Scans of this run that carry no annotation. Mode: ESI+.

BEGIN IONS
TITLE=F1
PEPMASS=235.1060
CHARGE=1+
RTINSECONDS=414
75.0908 1
79.0923 1
101.8585 1
106.8487 1
111.0532 14
116.8601 1
151.0386 46
162.0351 1
179.1057 1
181.2187 1
192.8875 1
194.9115 1
235.1057 100
END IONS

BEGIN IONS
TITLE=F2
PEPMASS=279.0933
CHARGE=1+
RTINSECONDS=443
50.9547 2
60.9090 2
94.9348 2
112.9575 2
157.9935 2
199.9843 2
238.8331 2
279.0932 100
END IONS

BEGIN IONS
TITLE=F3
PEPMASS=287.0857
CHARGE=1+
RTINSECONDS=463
78.0736 4
100.0755 15
110.0153 4
147.1431 3
177.0666 7
187.0106 7
196.1213 3
269.2655 14
287.0852 100
END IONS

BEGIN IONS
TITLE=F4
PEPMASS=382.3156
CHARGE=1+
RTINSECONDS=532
87.0442 5
103.0750 100
127.8423 4
136.1390 5
143.1583 5
165.8759 5
190.1518 5
190.1892 5
190.9094 5
205.0034 4
259.0210 5
268.9539 4
275.9385 5
318.6856 5
331.3192 5
END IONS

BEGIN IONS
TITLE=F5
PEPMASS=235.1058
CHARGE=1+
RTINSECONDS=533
111.0534 21
151.0388 52
152.0421 3
235.1058 100
END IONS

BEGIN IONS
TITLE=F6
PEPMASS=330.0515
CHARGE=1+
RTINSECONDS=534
289.0234 4
307.0352 68
325.0457 100
330.0510 14
END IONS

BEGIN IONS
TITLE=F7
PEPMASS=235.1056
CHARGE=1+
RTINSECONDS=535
111.0533 16
151.0387 44
235.1055 100
END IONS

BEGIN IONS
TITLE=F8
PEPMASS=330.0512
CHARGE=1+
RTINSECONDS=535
289.0245 4
307.0351 51
325.0455 100
330.0511 12
END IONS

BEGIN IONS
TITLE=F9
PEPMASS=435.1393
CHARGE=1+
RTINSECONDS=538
243.0467 2
257.0621 2
369.0810 2
371.0952 2
389.1067 14
394.1113 13
407.1178 59
412.1230 100
430.1339 87
435.1387 13
END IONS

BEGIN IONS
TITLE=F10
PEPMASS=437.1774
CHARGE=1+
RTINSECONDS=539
191.0363 3
203.0370 3
205.0518 5
207.9894 4
221.0468 2
232.0744 4
233.0831 9
246.0913 7
247.0987 11
273.1140 4
274.1228 3
311.1499 4
329.1625 4
334.1666 34
352.1757 7
357.1837 3
391.1036 4
396.1090 5
408.1207 2
409.1167 15
414.1227 37
432.1333 100
END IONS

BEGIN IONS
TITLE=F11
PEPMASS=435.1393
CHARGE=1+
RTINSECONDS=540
229.0320 2
271.0783 2
351.0710 4
369.0816 7
371.0960 3
387.0903 2
389.1068 24
394.1108 11
407.1178 98
412.1230 100
425.1305 2
430.1339 84
435.1394 12
END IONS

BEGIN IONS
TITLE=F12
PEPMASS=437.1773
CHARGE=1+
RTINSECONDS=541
191.0365 4
205.0524 5
207.0318 3
218.0592 13
219.0670 30
231.0683 6
232.0750 32
233.0825 29
246.0906 9
273.1154 5
274.1229 8
299.0251 5
311.0255 5
313.0407 5
334.1668 15
353.0710 6
391.1052 6
396.1138 7
409.1166 39
414.1216 36
427.1290 4
432.1332 100
END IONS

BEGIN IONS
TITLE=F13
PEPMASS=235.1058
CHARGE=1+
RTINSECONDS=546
111.0534 16
151.0388 44
235.1058 100
END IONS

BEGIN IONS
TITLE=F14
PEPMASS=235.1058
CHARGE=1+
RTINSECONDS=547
111.0533 16
151.0387 45
235.1057 100
END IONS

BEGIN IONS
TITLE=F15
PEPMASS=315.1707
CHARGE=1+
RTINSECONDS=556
114.9612 5
153.1023 4
154.1084 49
155.1122 3
170.0856 89
171.0892 7
181.0866 2
186.1649 4
315.1708 100
END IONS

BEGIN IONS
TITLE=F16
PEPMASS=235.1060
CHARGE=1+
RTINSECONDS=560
111.0533 16
151.0387 46
235.1058 100
END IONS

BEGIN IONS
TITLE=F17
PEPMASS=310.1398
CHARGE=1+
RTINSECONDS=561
59.9931 11
79.1020 14
100.8590 13
109.0421 12
153.1026 27
157.1211 13
163.1202 12
169.0795 45
170.0856 36
251.8613 13
251.8836 12
282.1034 12
310.1382 100
END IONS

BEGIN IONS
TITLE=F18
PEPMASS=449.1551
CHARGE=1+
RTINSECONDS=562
82.9796 3
83.1189 3
89.1038 3
93.9342 3
109.1203 3
135.1805 3
168.8076 4
187.0620 3
219.2292 3
315.1535 3
367.1094 4
383.0957 20
390.9651 3
401.1045 4
403.1224 25
408.1319 8
421.1331 100
426.1381 41
435.1595 3
444.1492 44
444.7995 3
449.1518 4
END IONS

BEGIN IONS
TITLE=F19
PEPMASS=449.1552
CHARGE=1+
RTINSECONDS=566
243.0464 3
257.0615 4
365.0858 3
383.0972 6
385.1095 3
403.1225 20
408.1266 13
421.1336 92
426.1388 100
439.1439 2
444.1495 96
449.1539 12
END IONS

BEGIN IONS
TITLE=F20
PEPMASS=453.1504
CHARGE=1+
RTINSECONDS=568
207.0465 6
209.0254 6
233.0260 9
234.0701 17
235.0779 24
246.0894 6
247.0414 7
248.0860 34
249.0939 21
262.1020 9
275.0707 6
288.9820 6
289.0872 6
290.1347 8
327.0356 9
341.0493 10
350.1782 15
369.0805 6
425.1294 25
430.1348 24
448.1451 100
453.1548 7
END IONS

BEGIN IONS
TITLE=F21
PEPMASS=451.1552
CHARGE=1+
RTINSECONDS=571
218.0597 37
219.0675 31
231.0687 10
232.0754 66
233.0833 24
246.0907 26
247.0975 7
287.1301 10
288.1378 18
299.0245 20
311.0241 34
313.0399 13
325.0391 10
339.0548 8
367.0865 19
385.0959 7
405.1198 8
423.1335 100
428.1384 28
441.1467 13
446.1497 84
451.1525 7
END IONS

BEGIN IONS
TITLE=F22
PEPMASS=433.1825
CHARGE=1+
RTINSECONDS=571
96.8912 12
119.8872 11
170.1069 10
185.0194 13
311.3318 11
326.9787 11
330.4052 12
345.2750 31
361.8280 13
375.2491 18
405.1619 65
405.3991 12
415.2731 100
423.1695 37
END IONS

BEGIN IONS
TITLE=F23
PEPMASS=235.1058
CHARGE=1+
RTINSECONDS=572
111.0532 15
151.0386 47
179.1063 1
235.1056 100
END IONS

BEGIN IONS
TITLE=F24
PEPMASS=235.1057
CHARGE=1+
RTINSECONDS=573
111.0532 15
151.0386 46
179.1067 1
235.1056 100
END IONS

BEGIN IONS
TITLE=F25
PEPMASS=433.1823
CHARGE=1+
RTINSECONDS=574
59.0383 12
68.8791 12
71.9686 13
74.0517 11
120.8691 13
122.0778 13
123.0498 13
164.8910 13
168.2070 12
170.0203 15
321.3980 13
345.2752 27
392.8076 12
403.1919 14
405.1608 33
415.2748 100
423.1689 14
END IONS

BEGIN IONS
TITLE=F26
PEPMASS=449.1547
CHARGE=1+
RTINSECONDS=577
312.9467 3
367.0998 3
383.0960 15
385.1086 3
401.1079 2
403.1219 31
421.1329 100
426.1384 10
444.1498 9
END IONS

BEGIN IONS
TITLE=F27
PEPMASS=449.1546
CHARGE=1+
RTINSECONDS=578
312.9479 2
367.0997 3
383.0960 14
385.1099 3
401.1047 3
403.1226 36
421.1334 100
426.1381 10
444.1498 10
END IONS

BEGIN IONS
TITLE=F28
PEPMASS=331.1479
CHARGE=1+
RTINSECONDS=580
114.9612 3
130.9379 2
145.9903 15
148.0231 2
153.1017 2
154.1082 25
164.0008 54
165.0078 2
170.0853 39
179.0529 38
181.0859 2
186.1646 35
202.1417 64
234.1138 11
331.1476 100
END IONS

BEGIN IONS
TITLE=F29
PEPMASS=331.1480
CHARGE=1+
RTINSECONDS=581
112.9285 2
114.9616 2
130.9386 1
145.9904 15
148.0246 2
154.1082 27
164.0008 48
165.0073 2
170.0852 32
175.0153 2
179.0529 35
186.1646 35
202.1416 58
234.1139 9
331.1476 100
END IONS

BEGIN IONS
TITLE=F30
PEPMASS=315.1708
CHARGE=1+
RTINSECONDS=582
114.9609 3
153.1022 3
154.1082 32
170.0853 64
181.0860 2
186.1644 3
283.1150 1
315.1703 100
END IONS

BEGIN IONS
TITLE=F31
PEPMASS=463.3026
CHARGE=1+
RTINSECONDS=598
291.2285 1
379.1004 3
395.0988 2
397.1129 6
399.1261 2
417.1385 14
422.1428 6
435.1498 71
440.1548 45
453.1595 2
458.1659 47
463.3022 100
END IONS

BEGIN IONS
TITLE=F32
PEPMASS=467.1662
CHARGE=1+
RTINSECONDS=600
193.0318 7
207.0471 11
248.0856 20
249.0936 24
260.1061 6
261.0930 7
262.1016 43
263.1095 19
276.1165 13
284.9904 6
302.9990 6
304.1476 13
341.0496 6
343.0637 7
364.1933 12
383.0963 6
426.1373 6
439.1451 31
444.1498 26
457.1577 6
462.1607 100
467.1628 7
END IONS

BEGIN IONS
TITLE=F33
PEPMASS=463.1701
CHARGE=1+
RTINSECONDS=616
381.1198 4
393.1034 2
397.1125 16
399.1270 8
403.3178 4
415.1237 3
417.1374 45
435.1487 100
440.1531 10
458.1637 8
END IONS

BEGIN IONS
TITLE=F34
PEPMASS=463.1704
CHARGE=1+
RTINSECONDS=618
133.8487 3
135.0414 3
147.1548 3
152.0139 2
161.0004 2
207.0162 6
234.1411 4
285.7838 2
300.9081 3
378.2482 2
381.1204 4
397.1116 15
399.1255 10
403.3157 5
415.1217 4
417.1379 52
419.2298 5
435.1484 100
437.6704 2
440.1557 8
441.7351 3
458.1643 9
END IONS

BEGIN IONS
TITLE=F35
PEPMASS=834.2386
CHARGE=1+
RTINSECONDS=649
91.0569 35
149.0444 14
167.0550 62
221.0837 12
225.0424 28
239.0944 89
240.0954 25
241.0912 22
285.0089 19
299.0609 100
300.0616 42
301.0585 41
303.0198 15
344.9738 14
355.0688 81
356.0694 44
357.0668 55
359.0273 45
360.0277 22
361.0257 33
373.0785 17
417.0314 11
END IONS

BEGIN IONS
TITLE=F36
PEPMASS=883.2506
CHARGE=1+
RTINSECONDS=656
50.9663 53
61.0236 52
62.9327 56
127.1583 64
218.9984 58
266.7924 62
283.2628 63
449.1475 70
451.5226 69
503.5710 66
669.9573 68
699.4233 100
END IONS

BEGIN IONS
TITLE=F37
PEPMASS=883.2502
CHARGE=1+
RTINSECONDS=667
57.0726 57
64.9717 64
66.8998 68
71.8940 63
77.0869 65
83.0366 68
148.1311 63
156.9541 63
198.2497 70
289.3611 69
336.8121 72
338.9054 69
392.2943 74
414.2909 64
491.9774 76
509.1592 77
557.8512 67
584.2426 73
589.2617 100
END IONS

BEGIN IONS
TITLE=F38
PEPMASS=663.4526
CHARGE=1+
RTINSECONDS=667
64.0361 5
160.1221 6
250.1139 7
300.2977 6
339.6522 6
434.5019 7
484.1471 6
548.0986 7
595.5023 6
604.1086 7
626.7021 6
643.0457 6
653.7057 6
663.4611 100
END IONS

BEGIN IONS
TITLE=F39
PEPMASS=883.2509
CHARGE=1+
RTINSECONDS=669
60.8863 46
89.1039 63
94.0646 56
106.9171 61
114.0417 61
204.1751 59
259.9596 56
262.2308 53
262.7349 59
283.2621 100
316.8602 60
438.9898 56
464.4540 59
514.9414 62
524.6620 58
566.0214 57
652.2232 58
735.0541 59
764.2734 55
764.3874 55
826.4291 55
877.9021 61
END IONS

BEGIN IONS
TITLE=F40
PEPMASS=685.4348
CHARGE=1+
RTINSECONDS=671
685.4333 100
685.5332 3
685.5797 3
END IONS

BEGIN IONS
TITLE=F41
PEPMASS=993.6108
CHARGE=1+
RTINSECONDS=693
97.0834 1
108.0132 1
129.0544 3
201.1122 5
213.0947 1
313.2359 10
323.7565 1
401.2169 2
450.4815 1
481.2763 22
482.2798 4
535.3224 20
536.3278 5
681.3820 12
682.3765 4
735.4222 5
736.4208 3
877.0349 1
881.4662 3
882.4791 2
914.5024 1
993.6080 100
END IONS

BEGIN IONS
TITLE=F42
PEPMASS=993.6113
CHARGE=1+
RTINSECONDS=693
60.0411 2
84.0528 3
87.8947 3
89.0731 3
89.9151 2
99.0393 3
122.0897 3
137.8406 3
179.8429 2
200.7978 3
236.9095 3
251.0547 3
313.2380 7
451.3498 3
481.2771 15
531.6467 3
535.3182 12
673.9319 3
681.3824 10
735.4196 3
894.8538 3
993.6091 100
END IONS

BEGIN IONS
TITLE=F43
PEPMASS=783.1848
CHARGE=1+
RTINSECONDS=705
55.9670 1
75.9947 1
93.0558 1
113.8522 1
124.9660 1
137.1653 1
172.9152 1
212.1011 1
354.9270 1
421.4269 1
448.7475 1
530.8017 1
637.8742 1
728.8926 1
747.4837 1
783.1838 100
END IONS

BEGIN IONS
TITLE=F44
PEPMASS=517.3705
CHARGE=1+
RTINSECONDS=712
53.9941 1
59.9020 1
85.9641 1
93.0376 1
117.9500 1
117.9588 1
123.1353 1
133.8591 1
146.8837 1
153.9923 1
168.9159 1
174.8369 1
178.2221 1
214.2376 1
265.0627 1
316.8246 1
442.1138 1
459.4161 13
517.3655 100
END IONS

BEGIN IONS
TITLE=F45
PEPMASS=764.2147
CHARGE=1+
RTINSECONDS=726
91.0570 46
167.0550 53
168.0543 21
169.0517 40
227.0395 21
239.0952 26
240.0945 22
241.0914 42
242.0917 15
299.0616 35
300.0616 47
301.0591 100
302.0586 57
303.0555 46
346.9735 18
357.0680 15
360.0275 21
361.0258 58
362.0271 42
363.0240 56
364.0260 18
419.0322 20
END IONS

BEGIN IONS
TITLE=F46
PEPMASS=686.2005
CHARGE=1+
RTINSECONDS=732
91.0570 41
114.0729 7
149.0445 10
167.0551 38
223.0638 8
225.0422 29
226.0428 9
239.0945 44
240.0949 10
241.0915 17
285.0085 10
299.0608 24
300.0613 9
301.0591 11
355.0691 28
356.0694 15
357.0673 27
359.0277 82
360.0278 48
361.0257 100
420.9920 7
431.0856 13
END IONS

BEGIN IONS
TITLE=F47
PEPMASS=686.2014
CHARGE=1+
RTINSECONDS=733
91.0571 49
114.0727 9
149.0447 11
167.0553 36
223.0637 27
225.0425 30
239.0948 53
240.0940 13
241.0918 17
285.0098 16
299.0612 52
301.0590 17
303.0197 11
355.0690 59
356.0702 16
357.0673 30
359.0276 100
360.0281 51
361.0255 96
373.0779 11
420.9904 13
431.0864 13
END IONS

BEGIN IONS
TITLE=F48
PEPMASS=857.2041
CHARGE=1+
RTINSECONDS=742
51.9172 2
68.0317 2
72.0495 2
101.0740 2
149.0592 2
149.9920 2
183.9270 2
317.0148 2
325.1759 2
426.6598 2
429.4797 2
545.5004 2
608.4669 2
727.7459 2
771.9311 2
801.5788 2
857.2028 100
END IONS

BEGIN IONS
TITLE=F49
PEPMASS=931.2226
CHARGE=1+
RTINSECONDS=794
72.0999 3
114.8505 4
130.8794 3
177.9535 4
245.7299 4
266.7851 4
269.3271 4
348.1997 4
856.1660 4
931.2203 100
END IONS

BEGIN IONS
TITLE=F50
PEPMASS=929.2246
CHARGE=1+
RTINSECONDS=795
76.9854 5
215.9433 5
217.0820 4
229.2046 4
258.9494 5
299.9784 5
321.6933 4
349.4032 5
929.2237 100
END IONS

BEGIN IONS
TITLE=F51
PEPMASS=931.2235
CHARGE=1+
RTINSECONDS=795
70.9546 5
71.9018 5
82.0182 6
137.8866 6
151.9675 6
152.9725 7
181.2241 5
185.9796 7
252.3154 5
309.9278 6
362.8776 6
375.1718 6
379.2421 6
454.9811 6
535.8571 6
607.0143 6
639.5861 6
649.2294 6
670.5876 6
675.1607 6
719.9991 6
931.2239 100
END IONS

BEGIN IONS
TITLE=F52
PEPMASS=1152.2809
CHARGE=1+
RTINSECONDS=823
317.3906 6
330.2486 6
348.3411 7
393.1733 7
476.0342 7
563.9025 8
602.3085 7
767.4492 8
971.1423 8
1152.2791 100
END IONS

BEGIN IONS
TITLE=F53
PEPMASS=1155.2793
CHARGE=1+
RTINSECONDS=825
58.0061 4
77.9439 5
84.9340 8
99.1377 5
141.9198 6
172.8569 5
211.1016 6
234.9590 5
280.8165 5
293.7986 6
368.9537 5
433.6656 5
518.0750 6
521.4265 5
560.0986 5
671.7668 6
999.9589 6
1133.2384 5
1155.2745 100
END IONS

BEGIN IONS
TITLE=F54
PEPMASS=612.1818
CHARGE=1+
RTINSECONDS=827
91.0570 67
114.0730 11
167.0551 41
221.0840 11
239.0945 69
240.0947 25
241.0914 33
268.9778 11
285.0089 28
286.0101 13
287.0100 17
299.0608 52
300.0611 21
301.0587 45
303.0192 22
305.0176 12
355.0693 57
356.0696 40
357.0670 100
373.0794 11
375.0787 22
420.9928 23
END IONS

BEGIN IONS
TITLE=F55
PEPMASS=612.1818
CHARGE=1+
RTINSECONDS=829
91.0570 65
114.0728 12
149.0440 11
167.0552 38
169.0517 16
239.0942 67
240.0934 22
241.0915 31
285.0091 29
286.0091 12
287.0090 19
299.0609 44
300.0618 16
301.0589 36
303.0190 17
305.0175 12
355.0689 59
356.0696 34
357.0670 100
373.0790 12
375.0762 14
420.9919 24
END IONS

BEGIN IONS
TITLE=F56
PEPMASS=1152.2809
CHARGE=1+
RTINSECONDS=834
50.9994 11
106.0866 15
131.9422 13
141.1750 13
144.0943 14
210.0490 14
471.3935 14
515.4207 21
523.7269 14
590.8542 15
1152.2797 100
END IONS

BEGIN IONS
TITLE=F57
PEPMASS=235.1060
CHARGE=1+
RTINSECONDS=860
111.0533 16
113.9633 2
131.9737 4
151.0386 46
211.9275 2
224.9273 1
226.8918 2
229.9266 1
235.1055 100
END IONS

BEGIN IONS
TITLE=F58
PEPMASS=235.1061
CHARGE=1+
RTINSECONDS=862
111.0533 17
113.9632 1
131.9738 2
151.0386 48
226.8932 1
235.1055 100
END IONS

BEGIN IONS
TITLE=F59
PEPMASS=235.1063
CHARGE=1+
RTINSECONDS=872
111.0533 16
113.9634 1
131.9737 2
151.0387 47
211.9285 1
229.9289 1
235.1057 100
END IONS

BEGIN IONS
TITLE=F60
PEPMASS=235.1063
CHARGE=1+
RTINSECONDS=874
111.0534 16
113.9633 1
131.9744 2
151.0388 41
211.9293 1
226.8943 1
229.9281 1
235.1059 100
END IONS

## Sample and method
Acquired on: LTQ Orbitrap Elite
Run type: blank
Method: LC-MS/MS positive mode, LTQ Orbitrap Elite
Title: IB2020 Ocean-Air transport Non-targted MS/MS pos mode (partial)
Keywords: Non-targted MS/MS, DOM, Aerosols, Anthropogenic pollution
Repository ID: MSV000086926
